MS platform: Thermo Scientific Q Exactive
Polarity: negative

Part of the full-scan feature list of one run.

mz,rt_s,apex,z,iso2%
349.055,159,6.2e4,-,-
168.030,159,5.3e4,-,-
709.609,159,4.9e4,-,-
505.051,159,4.9e4,-,-
493.032,159,4.6e4,-,-
383.207,159,4.5e4,-,-
373.276,159,4.4e4,-,-
225.062,159,4.7e5,-,-
387.097,159,3.9e5,1,38
225.007,159,3.3e5,-,-
110.958,159,2.1e5,-,-
150.009,159,2.1e5,-,-
210.931,159,1.8e5,-,-
93.001,159,1.7e5,-,-
167.020,159,1.2e5,-,-
267.054,159,1.2e5,-,-
507.084,159,9.0e4,-,-
431.031,159,8.3e4,-,-
169.833,159,7.9e4,-,-
339.326,159,7.1e4,-,-
173.118,159,6.3e4,-,-
444.250,159,6.2e4,-,-
235.181,159,5.9e4,-,-
507.029,159,5.6e4,-,-
226.007,159,5.6e4,-,-
242.038,159,5.2e4,-,-
226.061,159,4.8e4,-,-
99.006,159,4.8e4,-,-
156.963,159,4.4e4,-,-
241.038,160,3.2e5,-,-
315.057,160,3.1e5,-,-
179.035,160,3.1e5,-,-
389.076,160,2.7e5,-,-
521.081,160,1.6e5,-,-
471.254,160,1.5e5,-,-
142.051,160,9.8e4,-,-
449.042,160,8.8e4,-,-
369.051,160,8.5e4,-,-
91.957,160,7.3e4,-,-
538.254,160,7.3e4,-,-
377.039,160,7.1e4,-,-
417.445,160,6.6e4,-,-
136.991,160,6.6e4,-,-
118.004,160,6.4e4,-,-
227.004,160,5.9e4,-,-
537.113,160,5.4e4,-,-
327.094,160,5.4e4,-,-
418.055,161,4.5e5,-,-
76.970,161,4.1e5,-,-
498.273,161,2.3e5,-,-
211.133,161,2.0e5,-,-
96.009,161,1.9e5,-,-
92.021,161,1.8e5,-,-
448.327,161,1.6e5,-,-
463.095,161,1.6e5,-,-
613.540,161,1.4e5,1,-
524.144,161,9.5e4,-,-
215.014,161,9.4e4,-,-
295.122,161,8.6e4,-,-
252.884,161,7.7e4,-,-
467.243,161,7.5e4,-,-
316.057,161,5.7e4,-,-
110.975,161,4.3e5,-,-
283.113,161,3.7e5,-,-
265.074,161,3.5e5,-,-
281.106,161,2.7e5,-,-
431.337,161,2.5e5,1,-
300.043,161,1.6e5,-,-
253.075,161,1.6e5,-,-
423.305,161,1.5e5,-,-
368.215,161,1.4e5,-,-
232.979,161,1.2e5,-,-
524.269,161,1.1e5,-,-
421.308,162,4.3e5,-,-
404.301,162,4.3e5,-,-
146.966,162,3.6e5,-,-
539.251,162,3.3e5,1,-
300.025,162,3.0e5,-,-
249.026,162,2.8e5,-,-
457.225,162,1.9e5,-,-
412.218,162,1.8e5,-,-
156.001,162,1.7e5,-,-
456.168,162,1.2e5,-,-
357.013,162,1.2e5,-,-
127.003,162,1.1e5,-,-
224.165,162,1.1e5,-,-
529.446,162,6.3e4,-,-
477.370,162,6.0e4,-,-
257.239,162,4.7e5,-,-
722.598,162,4.1e5,-,-
395.283,162,4.0e5,-,-
393.028,162,1.8e5,-,-
250.019,162,1.5e5,-,-
219.175,162,1.3e5,-,-
243.059,162,1.0e5,-,-
77.453,162,7.6e4,-,-
200.092,162,6.8e4,-,-
78.896,162,6.5e4,-,-
237.149,162,5.9e4,-,-
352.212,162,5.0e4,-,-
